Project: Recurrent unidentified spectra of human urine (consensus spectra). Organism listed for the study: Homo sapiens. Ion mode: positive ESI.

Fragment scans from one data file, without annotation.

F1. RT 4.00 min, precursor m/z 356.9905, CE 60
Product m/z    Abund
=============================
56.9650        0.04
60.0445        0.04
127.0068       0.05
136.0760       0.04
142.0179       0.04
152.9633       0.07
160.0281       0.04
180.1022       0.04
181.0973       0.03
198.9690       1.00
216.9796       0.19

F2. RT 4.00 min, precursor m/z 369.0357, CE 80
Product m/z    Abund
=============================
56.9649        1.00
84.9599        0.18
98.9755        0.10
110.9756       0.13
116.9859       0.07
128.9861       0.26
140.0132       0.20
146.9965       0.14
165.9925       0.61
184.0031       0.44
202.0138       0.15
208.9984       0.17
227.0089       0.33
245.0190       0.08

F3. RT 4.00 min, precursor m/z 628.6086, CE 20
Product m/z    Abund
=============================
217.0820       0.46
245.0768       1.00
246.0802       0.11
316.1139       0.26
317.1172       0.05
325.0530       0.05
373.1359       0.09
541.2477       0.05
547.2538       0.11
547.5847       0.08
555.2764       0.05
622.6033       0.04
622.9385       0.06
628.6071       0.17

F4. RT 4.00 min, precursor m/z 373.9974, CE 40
Product m/z    Abund
=============================
121.0288       0.05
179.9621       0.06
192.9589       0.05
197.0127       0.07
208.0286       0.11
213.0075       0.08
224.0237       0.08
226.0392       0.23
234.0079       0.38
252.0186       1.00
270.0291       0.23
274.9540       0.12
292.9644       0.12
331.9755       0.05

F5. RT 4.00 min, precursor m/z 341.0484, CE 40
Product m/z    Abund
=============================
70.0652        0.05
84.0808        0.05
116.0707       0.04
121.0284       0.05
164.0709       0.16
165.0162       0.26
165.0741       0.19
178.2270       0.06
182.9970       0.19
194.9768       0.04
194.9969       0.06
201.0074       1.00
219.0180       0.36
219.0357       0.07

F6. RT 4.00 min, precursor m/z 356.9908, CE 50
Product m/z    Abund
=============================
136.0757       0.03
142.0176       0.03
180.1016       0.03
198.9689       1.00
216.9794       0.16

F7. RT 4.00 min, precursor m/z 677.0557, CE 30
Product m/z    Abund
=============================
309.0192       0.29
327.0299       1.00
328.0327       0.05
361.9650       0.03
406.9869       0.04
412.8592       0.06
430.8696       0.11
490.0398       0.12
492.0558       0.10
510.8284       0.04
579.0883       0.20

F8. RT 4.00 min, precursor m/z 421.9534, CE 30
Product m/z    Abund
=============================
85.0264        0.04
166.0306       0.05
246.1114       0.07
254.9635       0.79
255.9715       0.55
272.9741       0.73
273.9783       0.05
279.9954       1.00
281.0004       0.09
295.9903       0.11
323.9849       0.17
324.9933       0.24
334.9314       0.05
341.9956       0.29

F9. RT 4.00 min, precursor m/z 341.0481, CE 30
Product m/z    Abund
=============================
164.0707       0.08
165.0159       1.00
165.0741       0.13
165.1107       0.03
182.9963       0.03
199.0214       0.08
201.0072       0.20
219.0177       0.09
243.0176       0.03
341.0482       0.05

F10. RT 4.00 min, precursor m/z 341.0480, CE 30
Product m/z    Abund
=============================
164.0707       0.46
164.9862       0.05
165.0159       1.00
165.0740       0.62
181.0109       0.05
182.9965       0.25
199.0211       0.08
201.0071       0.27
225.0073       0.07
227.9795       0.05
244.9816       0.05
280.0298       0.04
281.0147       0.03
341.0478       0.08

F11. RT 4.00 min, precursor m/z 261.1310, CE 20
Product m/z    Abund
=============================
172.0430       0.01
261.1312       1.00

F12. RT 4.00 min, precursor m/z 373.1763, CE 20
Product m/z    Abund
=============================
331.9747       0.02
349.9856       0.01
355.1658       0.01
373.1763       1.00
